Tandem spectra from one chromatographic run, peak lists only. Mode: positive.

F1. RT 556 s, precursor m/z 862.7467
472.488 1
517.425 1
541.429 1
543.447 4
547.471 1
549.489 13
551.504 5
563.465 8
565.415 2
565.485 8
569.449 1
575.505 6
577.520 7
589.481 29
591.503 10
595.471 1
597.490 3
617.514 4
621.499 1
680.619 1
761.594 2
780.536 1
802.534 1
802.567 1
827.712 2
845.677 3
845.725 15
862.742 100

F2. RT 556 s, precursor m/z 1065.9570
149.021 13
167.029 3
261.148 7
279.154 8
360.349 9
391.283 100
640.628 73
658.629 4
675.661 35
895.737 5
922.775 4
1004.774 4
1005.750 2

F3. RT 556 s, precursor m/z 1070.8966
413.264 81
663.459 3
680.619 95
1070.891 100

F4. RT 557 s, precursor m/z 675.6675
360.353 16
640.630 100
658.639 3
675.667 10

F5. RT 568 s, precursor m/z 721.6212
59.063 5
88.112 1
184.073 1
253.254 1
343.055 1
369.344 1
382.371 1
451.223 3
469.203 1
579.530 1
580.537 11
595.332 1
661.505 1
665.397 1
686.720 1
703.623 1
704.714 1
721.623 100

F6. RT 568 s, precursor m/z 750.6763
88.113 43
451.380 3
477.393 4
479.409 2
493.424 3
549.485 4
563.503 2
577.517 3
715.589 3
715.644 3
750.671 100

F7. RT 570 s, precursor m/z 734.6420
88.111 1
149.128 1
175.146 1
184.074 5
203.179 1
207.135 1
213.165 1
215.182 1
221.156 1
241.195 1
255.204 1
269.227 2
287.235 3
297.262 1
303.237 1
305.249 20
329.322 1
341.317 2
385.008 1
395.366 20
397.382 5
411.367 1
413.380 28
609.268 2
699.611 3
717.563 1
717.624 25
734.644 100

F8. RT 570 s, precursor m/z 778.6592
193.015 4
221.048 18
237.045 4
461.297 7
473.329 27
489.332 3
491.350 3
646.587 2
713.574 3
725.614 9
731.586 4
743.626 98
760.652 5
761.637 14
778.662 100

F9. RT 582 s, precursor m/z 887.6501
88.113 1
574.489 1
575.503 8
576.506 16
578.516 1
602.529 1
604.541 1
786.594 1
870.728 4
887.653 100

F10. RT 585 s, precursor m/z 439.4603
88.112 100
89.124 3
102.126 11
144.105 4
151.021 8
213.142 4
239.146 11
240.159 6
338.192 2
338.213 2
352.210 23
352.234 3
352.351 10
422.348 8
422.357 13
439.460 68

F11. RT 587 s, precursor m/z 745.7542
88.112 26
184.074 1
461.363 2
467.414 3
489.403 3
495.429 3
573.482 5
604.533 2
663.478 3
745.744 100

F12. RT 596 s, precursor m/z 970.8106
201.163 5
203.178 4
267.210 4
269.225 4
285.220 4
287.236 5
311.234 5
313.254 5
337.273 11
339.290 8
387.290 5
621.486 12
623.501 64
624.504 36
625.515 100
647.501 21
649.518 85
651.534 89
671.501 16
673.517 35
696.505 5
697.511 7
935.752 7
953.757 75
967.686 6

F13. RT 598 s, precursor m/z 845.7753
243.210 2
261.221 8
262.225 4
263.237 3
311.259 3
313.272 3
337.275 2
545.455 15
546.460 26
547.473 58
548.476 100
549.488 52
550.491 82
571.473 36
572.476 76
573.489 48
574.492 97
575.505 13
576.507 28
578.523 2
599.504 28
600.508 77
601.520 3
602.523 7
810.706 16
828.716 87
843.054 4

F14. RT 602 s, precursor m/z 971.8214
203.181 3
269.227 4
287.238 2
293.227 3
311.239 5
312.242 3
313.266 5
339.292 12
340.294 6
623.506 11
624.509 18
625.522 59
626.525 100
628.544 3
647.508 4
648.510 9
649.523 27
650.525 56
651.538 2
652.537 6
671.505 6
672.510 13
674.524 2
697.519 6
698.526 16
936.753 3
954.766 41
968.686 4

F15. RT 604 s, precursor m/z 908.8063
201.163 5
215.179 2
267.210 3
281.226 4
285.220 4
299.236 8
313.273 7
325.273 3
337.274 8
339.289 5
561.487 14
563.503 22
575.503 100
587.502 23
589.520 75
601.516 3
609.485 18
611.502 48
621.488 7
623.502 20
635.502 48
637.515 7
649.517 12
651.537 2
873.736 6
891.744 73
905.865 3

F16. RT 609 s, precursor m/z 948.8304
295.242 3
313.251 9
337.275 6
339.288 8
575.498 4
599.503 23
601.518 100
602.523 26
603.527 35
623.501 3
624.505 4
625.515 14
626.521 10
627.527 15
628.536 4
629.543 5
647.500 3
648.508 5
649.518 79
650.524 4
651.533 87
653.546 4
675.530 4
913.764 7
931.773 98
945.770 4

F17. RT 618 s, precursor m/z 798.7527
149.023 1
167.037 1
279.161 1
369.341 1
391.285 7
408.314 1
496.445 3
497.440 2
523.474 10
524.474 35
525.481 36
538.492 2
539.494 2
551.502 3
551.526 1
552.507 15
553.512 19
580.534 2
581.542 2
798.746 100

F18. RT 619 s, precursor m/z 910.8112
201.163 4
285.220 5
311.237 5
313.276 4
327.290 5
339.292 5
563.502 37
565.519 100
577.517 23
589.521 22
591.535 84
609.487 8
611.503 22
613.521 5
623.501 37
625.519 6
630.618 9
637.517 31
651.537 9
828.710 6
875.747 4
892.853 8
893.759 47
907.882 4

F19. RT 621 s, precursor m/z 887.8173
563.500 11
564.504 19
574.489 7
575.500 7
576.505 15
577.519 6
578.525 10
587.499 35
588.507 61
589.519 50
590.521 100
591.532 14
592.540 26
599.501 31
600.506 53
601.521 21
602.523 41
603.531 7
604.535 15
613.518 12
614.524 26
616.535 6
628.539 14
630.552 5
786.602 6
852.750 13
869.852 18
870.765 83

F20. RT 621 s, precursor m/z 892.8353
88.113 13
264.269 1
323.095 1
547.508 1
549.486 1
575.378 1
575.491 1
576.504 4
577.514 3
605.555 1
611.490 1
636.633 1
827.637 1
827.666 2
857.698 2
874.876 1
875.714 1
875.761 1
889.999 1
892.826 100

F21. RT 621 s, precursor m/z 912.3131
565.520 1
566.519 2
589.521 1
599.502 1
606.843 2
607.853 22
608.860 23
609.867 17
610.874 12
611.878 11
612.887 6
613.520 2
613.887 2
613.914 1
615.517 1
615.541 1
625.510 1
627.533 1
638.521 1
894.757 1
895.782 3
912.314 100

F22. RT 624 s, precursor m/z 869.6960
184.071 2
262.252 2
263.252 1
264.269 2
265.275 1
392.391 1
577.512 1
601.514 1
612.606 2
613.599 1
614.616 1
615.631 4
782.567 5
811.624 1
852.751 1
866.909 1
869.694 100

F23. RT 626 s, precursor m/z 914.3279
608.861 4
609.867 39
610.874 44
611.880 34
612.886 20
613.891 9
614.897 1
914.327 100

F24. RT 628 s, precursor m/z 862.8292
263.237 3
265.253 3
313.273 2
339.290 2
549.488 3
561.487 25
563.502 100
565.518 53
575.503 51
577.518 72
589.517 89
591.533 14
603.534 65
605.552 2
845.758 11
860.032 4

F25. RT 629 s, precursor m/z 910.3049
102.127 2
289.255 2
357.067 1
431.074 6
577.523 4
580.530 2
593.256 3
605.836 14
605.861 5
606.847 21
607.835 11
607.857 15
608.839 2
608.868 13
609.865 17
610.861 2
610.886 5
611.873 3
611.887 6
612.872 2
625.528 3
627.540 2
649.514 1
863.600 2
891.763 3
892.781 2
905.748 38
910.303 100

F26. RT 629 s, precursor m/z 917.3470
611.879 4
612.886 55
613.891 31
614.895 2
917.346 100

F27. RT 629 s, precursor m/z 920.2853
88.114 2
577.527 2
612.884 7
613.890 30
614.893 78
615.898 100
616.903 7
903.355 4
920.283 50

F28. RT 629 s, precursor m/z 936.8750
264.269 11
614.621 8
632.634 100
936.877 26

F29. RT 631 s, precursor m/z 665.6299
147.116 2
161.133 3
369.353 70
370.356 100

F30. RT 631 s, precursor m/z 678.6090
123.115 3
135.118 4
147.120 9
149.144 3
159.117 4
161.129 6
163.148 5
189.166 5
201.171 4
203.181 3
215.174 5
217.191 3
255.209 5
257.230 4
297.254 19
310.253 10
339.289 3
369.347 15
369.363 3
370.347 14
371.360 4
381.353 100
383.366 22
577.439 5
580.543 14
618.183 4
661.447 19
661.596 4

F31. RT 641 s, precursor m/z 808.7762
184.072 40
319.190 14
320.191 5
369.349 9
370.349 12
379.223 5
380.218 4
507.482 5
509.496 43
535.507 100
537.522 39
549.468 4
549.488 15
551.497 14
563.535 21
565.554 3
577.525 11
591.572 4
625.512 4
747.540 4
748.559 97
749.502 12
773.606 4
791.757 21
791.791 3
808.774 58

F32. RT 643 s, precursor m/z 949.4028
88.112 29
603.533 5
612.881 6
612.904 10
613.885 16
644.943 35
645.952 17
949.401 100

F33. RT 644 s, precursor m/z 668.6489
147.116 2
161.132 3
162.136 2
369.353 42
370.356 100
371.360 72

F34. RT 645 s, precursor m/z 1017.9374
102.128 1
149.137 1
219.209 1
243.207 1
287.272 1
369.352 30
577.527 1
647.578 2
649.603 2
650.518 1
671.589 2
672.607 5
696.603 1
737.701 1
737.752 1
859.770 1
883.774 6
898.902 2
935.804 9
959.726 1
959.772 2
1000.827 1
1000.863 1
1000.881 1
1017.924 100

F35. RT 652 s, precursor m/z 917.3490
611.880 4
612.883 59
613.890 33
614.895 2
632.629 2
917.345 100

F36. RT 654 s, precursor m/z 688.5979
89.062 2
133.084 7
147.114 4
161.131 2
177.113 9
229.201 4
303.237 2
369.351 100
397.217 4
415.250 9
495.390 3
503.308 37
503.349 2
647.576 23
653.465 7
671.477 6
688.599 42

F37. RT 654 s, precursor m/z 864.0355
561.524 22
562.527 50
563.539 54
564.543 98
565.554 56
566.559 100
576.510 5
577.522 5
578.521 9
589.554 19
590.557 49
591.576 4
592.577 4
603.536 10
604.540 24
846.797 34

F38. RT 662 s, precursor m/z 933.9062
263.236 3
549.491 4
550.491 5
562.493 3
575.503 38
576.507 59
577.519 7
578.524 11
603.535 37
604.538 66
605.547 15
606.554 27
608.571 4
631.565 32
632.569 71
633.581 45
634.586 91
635.597 52
636.601 100
659.598 32
660.602 80
661.613 5
662.617 14
688.632 5
916.842 10
930.885 4

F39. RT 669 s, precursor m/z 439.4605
88.112 100
102.128 22
352.360 22
379.214 7
439.465 68

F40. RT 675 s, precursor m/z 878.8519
551.534 3
563.508 4
565.552 3
577.554 45
578.522 7
579.569 100
591.570 16
593.584 4
604.532 3
605.566 41
607.594 3
619.601 20
861.826 15
878.846 100

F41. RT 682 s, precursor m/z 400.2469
88.113 100
102.128 4
271.159 2
339.969 2
383.291 3
383.362 2
400.251 55

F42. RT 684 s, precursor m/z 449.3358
59.062 100
88.113 6
102.127 8
350.355 3
365.201 4
366.142 4
366.180 2
387.081 3
388.955 4

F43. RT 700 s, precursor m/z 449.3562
59.062 100
88.113 4
102.128 7
350.338 2
387.088 3

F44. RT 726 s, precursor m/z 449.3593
59.063 100
88.112 4
102.127 6
350.341 3
387.082 2

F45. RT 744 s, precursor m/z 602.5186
88.113 100
89.061 2
133.085 5
177.111 3
178.114 3
212.115 9
383.317 2
384.324 3
385.327 3
416.260 12
417.259 19
525.217 5
537.264 5
555.270 5
567.464 3
585.437 9

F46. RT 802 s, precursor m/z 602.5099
88.113 100
89.061 2
133.085 3
212.120 11
384.312 5
385.322 2
415.256 5
416.253 13
417.257 17
525.225 5
567.541 6
585.441 7

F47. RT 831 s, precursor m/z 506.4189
88.113 32
102.128 7
116.144 100
506.424 70

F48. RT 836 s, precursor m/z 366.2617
88.113 70
201.046 10
203.055 2
204.056 2
223.108 3
279.094 100
349.292 2
366.263 19

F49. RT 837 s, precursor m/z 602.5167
88.113 100
89.062 3
133.086 7
177.112 3
178.118 3
212.118 18
212.203 6
383.311 4
384.312 3
385.319 5
413.267 3
415.257 6
416.260 11
417.259 18
440.388 4
441.378 4
482.219 5
525.211 7
525.234 3
537.253 5
542.235 4
542.271 6
555.259 4
567.412 5
567.449 3
584.252 4
584.330 3
585.449 10

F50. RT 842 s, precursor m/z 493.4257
60.083 2
102.128 100
103.131 27
476.300 2

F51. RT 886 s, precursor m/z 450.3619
59.063 100
60.065 12
60.084 11
88.113 28
102.128 9
149.023 4
185.041 2
203.053 5
363.204 3
365.106 71
390.017 2
391.286 7
415.239 5
433.215 4
433.319 3

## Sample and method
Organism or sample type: Rattus norvegicus
Strain: low responder to training (LRT)
Material: plasma
Sex: Female
Treatment: 8 weeks exercise training
Time: 106 week of age
Method: RP LC-QTOF
Dataset: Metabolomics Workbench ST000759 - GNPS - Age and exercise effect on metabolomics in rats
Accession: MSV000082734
